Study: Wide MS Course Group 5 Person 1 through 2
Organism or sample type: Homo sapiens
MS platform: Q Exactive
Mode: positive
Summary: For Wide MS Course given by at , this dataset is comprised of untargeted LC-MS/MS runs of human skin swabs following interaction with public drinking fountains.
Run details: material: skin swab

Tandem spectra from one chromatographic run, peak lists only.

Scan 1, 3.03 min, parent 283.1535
81.070 22
93.070 24
95.051 29
95.086 32
97.065 22
99.044 72
101.060 41
107.086 30
109.065 27
123.082 23
135.117 29
137.096 30
145.101 26
163.112 45
205.122 47
223.133 70
227.128 39
247.133 56
253.108 21
265.143 95
266.151 19
283.152 100

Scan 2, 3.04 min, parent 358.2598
93.070 45
95.050 45
95.086 68
97.065 45
99.044 100
107.086 51
109.065 65
111.081 65
123.082 51
125.060 51
125.096 66
127.077 43
143.072 49
153.091 64
155.107 44
167.109 43
167.143 68
181.049 43
195.101 43
213.115 46
277.180 58
295.189 55

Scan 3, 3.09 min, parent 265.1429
81.070 17
93.071 18
95.050 19
95.087 17
99.044 38
107.086 19
109.065 21
119.086 19
121.065 18
121.101 18
123.081 22
135.080 21
145.101 18
149.098 19
167.107 20
191.107 19
205.126 19
209.117 21
247.133 19
249.112 21
249.148 28
265.141 100

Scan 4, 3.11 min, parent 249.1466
81.070 6
85.065 9
93.070 7
95.087 6
99.044 9
105.070 7
107.086 7
109.065 10
119.087 7
121.101 6
123.082 8
131.086 7
133.101 8
135.080 7
145.103 8
171.117 6
175.111 7
189.130 6
191.107 7
231.137 6
233.157 6
249.150 100

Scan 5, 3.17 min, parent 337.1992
81.070 3
93.070 3
95.050 4
95.086 4
99.045 5
101.060 3
107.086 4
109.065 4
111.081 4
119.086 3
123.081 4
125.061 2
125.096 5
127.076 3
135.082 2
137.096 2
149.096 3
153.091 3
165.091 3
319.195 4
321.173 3
337.198 100

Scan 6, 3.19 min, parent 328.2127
81.070 72
93.070 73
95.051 54
95.087 78
97.065 52
99.045 95
99.081 56
107.087 64
109.065 66
109.102 68
121.101 58
123.081 69
125.096 85
127.077 59
135.080 46
137.060 88
137.096 46
149.096 46
153.093 45
155.107 61
183.102 50
265.143 100

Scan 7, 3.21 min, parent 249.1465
81.071 10
85.065 14
93.070 11
95.086 8
99.044 16
105.070 12
107.086 12
109.065 13
119.086 10
121.065 8
121.101 9
123.082 10
131.087 9
133.101 15
135.080 11
137.096 8
145.101 10
147.117 10
187.076 9
189.091 10
233.153 10
249.150 100

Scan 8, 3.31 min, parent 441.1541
83.050 29
93.070 30
95.050 33
95.086 33
97.065 30
99.045 42
104.107 37
107.087 39
109.065 35
111.082 24
121.103 24
123.044 26
123.081 32
125.098 47
135.082 32
149.096 34
153.091 32
161.096 24
165.092 31
184.074 47
197.079 31
441.157 100

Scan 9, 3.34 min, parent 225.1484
81.070 23
85.065 79
93.070 26
95.086 23
99.044 38
107.086 44
109.065 37
109.101 42
121.103 29
123.081 62
125.096 32
133.101 28
140.083 20
149.096 33
151.112 30
155.107 82
163.112 19
167.073 22
180.138 26
207.138 42
209.153 28
225.152 100

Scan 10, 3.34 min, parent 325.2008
81.071 38
83.051 38
93.070 44
95.050 36
95.086 46
97.065 38
99.044 100
107.086 59
109.065 56
119.086 46
123.081 75
125.096 60
127.075 39
127.112 47
133.101 38
135.080 43
151.112 38
155.109 37
209.157 37
289.179 40
291.200 40
325.204 77

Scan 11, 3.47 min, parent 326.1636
83.050 1
93.070 2
95.086 2
99.044 2
107.086 1
123.081 2
125.096 2
127.112 2
137.060 2
149.096 2
155.106 2
163.112 2
183.101 3
223.063 17
224.064 5
225.043 40
226.043 9
227.022 6
227.041 4
282.181 3
291.195 2
326.163 100

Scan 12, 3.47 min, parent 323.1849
81.070 19
83.050 20
93.070 26
95.050 16
95.086 20
97.065 17
99.044 24
107.086 22
109.065 24
111.081 15
119.086 18
121.103 15
123.081 25
125.096 20
135.081 30
137.096 17
149.096 17
153.093 17
167.070 17
289.185 17
307.195 17
323.188 100

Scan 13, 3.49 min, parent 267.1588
81.070 33
85.066 33
93.070 33
95.086 37
97.065 27
99.044 41
101.061 25
105.070 25
107.086 41
109.065 29
119.086 26
121.101 49
123.081 35
145.103 27
149.096 27
163.112 25
181.122 32
209.118 32
224.073 27
231.138 28
249.148 43
267.161 100

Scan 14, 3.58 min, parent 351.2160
81.071 5
93.070 6
95.086 7
99.046 9
101.060 5
107.086 7
109.065 6
111.081 6
119.086 5
121.101 5
123.081 6
125.096 5
135.082 5
149.096 5
151.112 5
165.091 6
183.102 9
209.117 6
251.125 6
293.174 11
333.205 10
351.214 100

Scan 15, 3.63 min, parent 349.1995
93.070 3
95.086 3
99.044 6
101.060 4
107.086 4
109.065 3
119.086 3
123.081 3
125.096 4
133.064 4
135.080 3
147.081 3
149.096 3
175.073 7
183.102 4
190.096 5
209.120 3
293.174 3
315.195 3
331.189 3
333.205 5
349.198 100

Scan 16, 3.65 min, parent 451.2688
93.069 1
99.043 2
107.085 2
123.081 2
125.096 3
151.074 2
165.090 2
251.125 8
291.157 2
309.167 8
310.171 1
335.183 47
336.186 10
349.199 3
375.215 2
377.193 6
378.198 2
393.224 16
394.228 4
433.257 7
434.258 2
451.268 100

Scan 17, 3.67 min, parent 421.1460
81.070 2
83.050 2
85.066 2
93.071 3
95.050 3
95.086 3
97.065 2
99.045 4
107.086 4
109.065 4
109.101 3
121.102 3
123.044 3
123.081 3
125.096 4
135.082 2
137.062 2
149.097 2
173.118 2
229.143 4
305.141 2
421.146 100

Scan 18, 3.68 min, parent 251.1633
81.070 26
85.065 27
93.070 58
95.050 18
95.086 26
99.045 20
105.070 26
107.086 31
109.065 33
111.081 24
119.086 22
123.081 33
125.096 25
133.101 52
135.081 21
147.117 23
151.112 32
169.122 36
175.112 24
209.120 17
233.153 29
251.163 100

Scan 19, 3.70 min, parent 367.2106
81.071 10
83.050 8
93.071 12
95.051 9
95.086 11
97.065 8
99.045 20
107.086 13
109.065 13
109.102 7
111.081 9
121.101 8
123.081 12
125.098 8
133.103 8
135.080 8
147.119 8
149.098 8
165.093 8
267.157 9
349.205 11
367.214 100

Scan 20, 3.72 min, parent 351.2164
81.070 7
95.086 8
99.044 13
107.086 9
109.065 7
119.087 6
121.101 6
123.081 8
125.096 14
133.103 6
135.080 7
149.096 7
163.112 6
165.091 6
167.107 7
183.101 7
189.127 6
209.120 11
293.174 7
315.195 7
333.211 12
351.214 100

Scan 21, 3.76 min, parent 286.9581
81.070 4
98.985 100
125.000 69
160.976 57
162.973 36
186.992 7
188.989 5
222.969 24
224.966 57
226.963 5
286.958 38

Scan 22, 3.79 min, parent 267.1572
81.070 12
85.065 7
93.070 10
95.086 10
99.045 11
99.081 7
105.070 8
107.086 11
109.066 8
109.102 7
111.082 7
121.103 9
123.081 8
125.098 8
149.096 7
165.130 7
189.127 7
207.137 7
209.120 11
231.138 7
249.148 13
267.156 100

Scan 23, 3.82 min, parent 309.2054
81.070 30
85.065 29
93.070 34
95.086 42
99.044 58
99.081 39
107.086 47
109.065 30
109.101 39
119.086 32
121.101 32
123.081 57
125.096 55
127.112 35
149.096 38
151.112 42
167.070 42
273.190 33
275.205 33
291.194 74
293.215 36
309.209 100

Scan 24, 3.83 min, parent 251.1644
81.071 30
85.065 50
93.070 83
95.086 32
99.044 38
105.070 26
107.086 45
109.065 35
109.102 26
111.081 55
123.081 59
125.096 78
133.101 78
135.080 32
147.117 24
149.096 24
151.112 55
169.122 100
175.112 46
209.117 26
233.157 40
251.167 83

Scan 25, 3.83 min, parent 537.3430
95.051 2
95.087 2
99.046 2
105.071 2
107.086 4
109.066 2
109.103 2
119.087 2
121.103 2
123.081 3
125.096 4
131.050 2
133.103 2
135.082 2
137.060 3
145.103 2
147.119 2
149.098 2
167.072 2
227.131 2
519.337 4
537.342 100

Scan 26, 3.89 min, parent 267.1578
81.070 10
85.065 7
93.070 7
95.086 11
97.065 6
99.044 11
107.086 10
109.029 7
109.066 6
109.103 8
121.103 9
123.081 9
125.096 9
133.101 7
149.096 7
163.112 7
183.102 6
209.118 10
231.138 9
233.154 6
249.148 9
267.156 100

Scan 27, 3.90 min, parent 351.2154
81.071 7
93.071 7
95.051 5
95.086 7
97.066 5
99.045 8
107.087 8
109.065 8
119.087 7
121.103 7
123.081 8
125.096 9
133.103 5
135.081 6
137.096 5
149.098 5
153.093 5
165.091 6
183.104 5
209.117 5
333.211 7
351.214 100

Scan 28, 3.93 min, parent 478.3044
83.050 82
85.066 47
93.071 58
95.087 48
97.065 38
99.046 58
101.060 70
107.087 71
109.066 63
109.102 45
119.086 37
121.101 49
123.081 39
125.096 100
135.080 53
143.107 46
149.096 46
153.091 54
163.114 61
165.091 46
227.131 76
443.271 58

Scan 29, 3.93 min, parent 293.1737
81.070 18
93.071 16
95.086 23
99.044 23
99.081 18
105.070 14
107.086 23
109.101 14
119.086 17
121.101 14
123.081 20
127.112 17
133.101 16
135.081 14
137.096 14
147.119 15
149.096 19
155.106 14
275.168 17
275.205 22
276.204 12
293.177 100

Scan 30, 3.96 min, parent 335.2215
81.071 16
85.066 13
93.070 20
95.086 26
99.044 23
99.081 13
105.071 11
107.087 19
109.065 19
109.102 13
111.082 13
119.087 15
121.103 11
123.081 17
125.098 23
133.103 13
147.117 14
149.098 13
151.114 15
153.091 12
167.073 17
335.225 100

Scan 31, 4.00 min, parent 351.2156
81.070 4
85.066 3
93.070 4
95.050 3
95.086 7
97.065 3
99.044 5
107.086 5
109.065 4
111.081 3
119.086 3
121.102 4
123.081 5
125.096 3
133.103 3
135.082 3
147.119 3
149.098 4
209.117 3
289.073 3
333.210 3
351.214 100

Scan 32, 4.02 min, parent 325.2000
81.071 63
93.070 74
95.086 90
97.065 63
99.044 91
99.081 61
107.086 75
109.065 58
109.101 64
111.081 70
121.102 64
123.081 96
125.096 92
133.101 67
135.081 59
137.096 64
149.060 100
153.093 63
163.112 60
291.200 81
294.207 55
325.204 77

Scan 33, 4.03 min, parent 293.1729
81.070 61
93.070 93
95.086 89
99.045 76
99.081 60
105.070 53
107.086 100
109.065 66
109.101 62
111.081 64
119.087 66
121.101 65
123.043 57
123.081 87
125.096 68
127.112 86
133.101 67
147.117 70
149.096 85
151.112 64
155.107 73
275.205 60

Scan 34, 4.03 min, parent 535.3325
81.070 3
95.050 3
95.086 4
97.066 3
99.045 3
107.086 4
109.065 3
121.101 3
123.081 3
125.096 6
137.060 3
149.096 3
191.107 3
251.125 4
309.168 5
335.187 6
379.210 4
393.228 3
419.245 4
477.287 3
517.320 5
535.329 100

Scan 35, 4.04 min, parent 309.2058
81.071 54
93.071 59
95.050 38
95.086 61
99.045 67
99.081 44
105.070 39
107.086 67
109.065 46
109.103 46
119.086 42
121.101 48
123.081 71
125.096 79
149.098 41
155.107 39
245.070 38
273.189 41
275.205 46
291.200 85
293.216 53
309.209 100

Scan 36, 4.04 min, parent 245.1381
79.055 11
81.070 14
83.086 22
93.070 10
97.066 8
97.102 76
107.086 27
109.102 11
115.076 12
121.102 15
124.087 43
125.096 100
126.100 11
135.080 11
135.119 10
145.101 7
153.091 9
163.112 14
171.102 14
189.112 82
190.116 9
227.127 19

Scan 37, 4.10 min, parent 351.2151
81.071 2
93.070 3
95.051 2
95.087 3
99.045 3
105.071 1
107.086 3
109.066 2
109.103 2
111.082 2
119.086 1
121.102 1
123.082 2
125.098 2
133.101 2
135.081 2
151.112 2
163.112 2
195.100 2
251.125 2
333.211 3
351.214 100

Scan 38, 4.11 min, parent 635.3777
81.071 8
83.050 8
93.071 7
95.050 9
95.086 8
97.066 7
97.102 8
107.086 10
109.066 8
111.081 6
121.102 7
123.081 7
125.096 15
149.097 7
189.112 10
227.128 11
251.128 8
309.167 9
335.186 7
419.240 13
519.297 7
635.379 100

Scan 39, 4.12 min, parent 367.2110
81.070 13
93.070 11
95.086 16
99.045 25
107.086 17
109.066 16
109.103 11
111.082 12
119.087 11
123.082 15
125.096 16
133.103 13
135.081 13
137.098 10
139.112 11
149.096 13
151.114 11
153.091 10
205.125 12
298.033 14
349.205 14
367.208 100

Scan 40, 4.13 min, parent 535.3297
81.071 4
95.086 4
97.102 3
107.086 5
109.065 5
111.081 3
123.080 5
125.096 8
135.080 3
184.073 4
191.105 3
227.128 4
251.128 3
309.167 5
333.202 3
335.182 7
379.208 6
393.226 5
419.246 6
477.283 6
517.320 4
535.329 100

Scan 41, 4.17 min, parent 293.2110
81.070 49
93.070 85
95.050 83
95.086 57
99.045 39
99.081 50
107.086 59
109.102 45
111.081 40
119.086 36
121.101 44
123.044 38
123.081 45
127.112 48
133.101 39
137.096 36
147.117 38
149.096 41
151.112 100
165.128 42
177.057 38
275.205 49

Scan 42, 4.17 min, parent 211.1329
81.034 43
81.070 24
83.050 23
83.086 29
93.070 20
95.050 30
95.086 20
99.045 30
105.034 54
105.070 18
107.086 21
111.044 48
111.081 16
119.086 19
133.101 26
135.117 23
147.117 22
149.060 100
153.091 22
175.112 20
193.122 56
211.136 56

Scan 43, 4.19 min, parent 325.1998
81.070 81
93.070 79
95.050 50
95.086 87
97.065 62
99.045 100
99.081 70
107.049 87
107.086 90
109.066 53
109.102 62
123.081 66
125.098 69
133.065 63
137.060 54
137.098 53
177.057 50
178.062 54
289.184 56
291.200 72
307.195 55
325.204 95

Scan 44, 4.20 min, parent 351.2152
81.070 6
85.065 4
93.070 6
95.086 10
97.065 4
99.044 7
107.087 9
109.066 6
109.101 5
119.086 5
121.103 4
123.081 6
125.096 6
133.101 4
135.081 5
149.096 6
153.092 4
165.093 6
167.107 5
209.116 4
333.211 6
351.214 100

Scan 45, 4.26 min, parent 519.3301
81.071 4
83.050 4
93.070 4
95.050 4
95.086 4
99.045 7
107.086 7
109.066 4
109.103 3
111.081 5
119.086 4
123.081 4
125.096 8
133.101 3
135.080 3
143.107 4
149.098 3
153.093 4
184.076 3
335.189 3
363.213 3
519.337 100

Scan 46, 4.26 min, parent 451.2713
81.070 7
83.050 6
93.070 10
95.050 7
95.086 8
97.102 7
99.044 9
105.070 7
107.086 12
109.065 8
109.101 8
119.086 7
121.103 6
123.081 9
125.096 14
133.101 7
135.080 7
145.103 6
227.131 6
251.125 7
433.258 9
451.268 100

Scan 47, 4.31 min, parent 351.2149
81.070 64
85.065 47
93.070 100
95.050 48
95.087 82
99.044 69
107.086 76
109.065 62
111.082 54
119.086 55
121.101 60
123.081 73
125.096 61
133.101 53
135.081 47
145.102 46
149.096 60
163.112 49
165.093 44
167.107 45
205.123 42
333.205 78

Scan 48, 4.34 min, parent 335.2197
81.070 65
85.065 57
93.070 80
95.050 61
95.086 70
97.066 43
99.045 56
99.082 50
107.086 92
109.065 54
109.101 59
111.082 49
119.086 50
121.103 47
123.080 72
125.096 84
127.075 50
133.101 64
135.082 48
151.112 69
163.114 42
317.215 100

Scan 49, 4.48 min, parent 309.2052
81.070 48
93.070 52
95.086 56
99.045 67
99.081 38
107.086 58
109.066 39
109.101 45
119.086 38
121.103 39
123.081 50
125.096 55
133.065 37
135.080 47
137.060 50
149.096 38
193.122 38
269.136 44
275.205 55
291.195 86
293.216 52
309.209 100

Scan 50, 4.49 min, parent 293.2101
81.070 66
93.070 75
95.086 83
99.044 45
99.081 39
105.070 42
107.086 91
109.101 49
111.081 45
119.087 44
121.101 83
123.082 60
125.096 75
133.101 44
135.117 55
137.096 39
149.098 40
149.133 46
151.112 45
177.164 100
275.205 53
277.220 43

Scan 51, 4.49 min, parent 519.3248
81.070 60
93.070 72
95.086 54
97.066 44
99.045 65
107.086 100
109.065 54
109.102 54
119.087 44
121.101 64
123.082 44
125.096 89
127.113 44
133.103 48
135.080 47
149.098 61
161.099 44
163.114 47
363.214 52
461.295 44
501.322 49
503.339 52

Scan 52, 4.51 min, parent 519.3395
81.070 6
83.050 4
93.070 6
95.086 7
97.065 4
99.044 5
105.070 4
107.086 9
109.066 5
109.101 5
119.086 5
121.101 6
123.082 5
125.096 11
127.113 5
133.103 5
135.082 4
149.097 6
163.114 5
363.221 4
461.294 6
519.337 100

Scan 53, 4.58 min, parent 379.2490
81.071 20
85.065 15
93.071 22
95.050 16
95.087 27
99.044 23
107.087 23
109.065 24
109.101 18
111.082 16
119.087 20
121.101 18
123.081 17
125.098 20
133.103 20
147.117 17
149.096 17
151.112 17
153.091 19
209.120 23
211.094 18
379.252 100

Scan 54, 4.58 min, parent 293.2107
79.055 26
81.070 50
93.070 36
95.050 35
95.086 42
105.070 28
107.049 29
107.086 54
109.101 33
119.086 34
121.101 37
123.080 28
125.096 41
133.101 33
137.096 33
147.119 34
149.096 56
151.112 40
163.112 26
275.200 100
276.203 24
293.215 62

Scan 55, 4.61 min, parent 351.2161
81.070 6
93.070 6
95.050 3
95.087 5
99.044 4
99.082 4
107.086 5
109.065 3
109.103 4
111.081 3
119.086 3
121.101 4
123.081 5
125.097 4
127.112 3
133.103 3
147.117 3
149.098 3
195.103 3
291.193 5
333.205 3
351.214 100

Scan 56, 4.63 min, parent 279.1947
81.070 94
91.055 36
93.070 62
95.086 100
97.065 32
99.081 40
105.072 35
107.086 65
109.065 50
109.101 78
111.081 32
111.117 39
121.101 70
125.060 76
127.112 61
133.065 38
133.103 35
135.117 55
147.117 34
149.023 69
149.132 41
165.093 37

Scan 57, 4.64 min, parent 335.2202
81.071 9
85.065 8
93.070 10
95.087 10
99.046 5
99.082 6
107.087 13
109.066 6
109.102 8
111.081 6
121.101 7
123.081 7
125.096 15
133.101 7
135.080 6
149.096 8
151.114 10
163.112 6
173.135 6
291.200 5
317.216 10
335.225 100

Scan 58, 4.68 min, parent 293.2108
81.070 64
93.070 65
95.050 47
95.086 77
99.081 63
107.086 70
109.101 44
119.086 40
121.101 56
123.081 36
125.096 56
133.101 54
135.117 36
137.096 36
145.101 36
149.098 38
151.112 99
163.112 62
177.127 42
275.200 70
277.221 57
293.215 100

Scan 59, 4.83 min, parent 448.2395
81.070 5
93.070 3
95.086 5
99.044 4
105.071 3
107.086 5
109.102 4
119.086 5
120.966 14
125.096 4
129.055 4
133.065 100
134.068 11
147.065 3
151.075 8
164.008 13
233.115 3
279.128 10
285.248 17
286.252 3
297.139 9
405.214 11

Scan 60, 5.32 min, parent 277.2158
79.055 52
81.034 26
81.070 100
91.056 33
93.070 96
95.050 35
95.086 78
99.081 30
105.070 37
107.086 75
109.101 44
119.087 27
121.101 65
133.101 37
135.117 63
147.117 23
149.023 43
149.132 33
151.112 64
161.132 25
179.143 59
235.169 79

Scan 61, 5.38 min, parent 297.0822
81.069 8
83.084 4
91.056 16
95.084 9
97.100 3
107.084 3
109.100 6
121.099 5
123.115 4
135.115 4
225.043 11
265.019 5
266.999 29
267.999 7
278.219 3
279.231 7
281.050 27
281.247 5
282.050 8
283.030 100
284.030 29
285.030 11

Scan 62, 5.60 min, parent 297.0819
81.069 6
83.085 5
91.056 18
95.084 9
97.100 6
107.084 3
109.100 6
111.115 3
121.100 3
123.115 3
135.117 3
225.043 11
265.019 5
266.999 28
267.999 8
281.050 27
282.051 9
283.030 100
284.030 31
285.029 11

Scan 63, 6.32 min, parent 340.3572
77.885 1
83.087 1
85.077 7
88.076 18
89.080 1
91.926 1
93.071 1
95.087 1
97.077 1
112.088 1
235.872 1
267.900 1
284.298 1
295.892 4
305.214 1
340.357 100
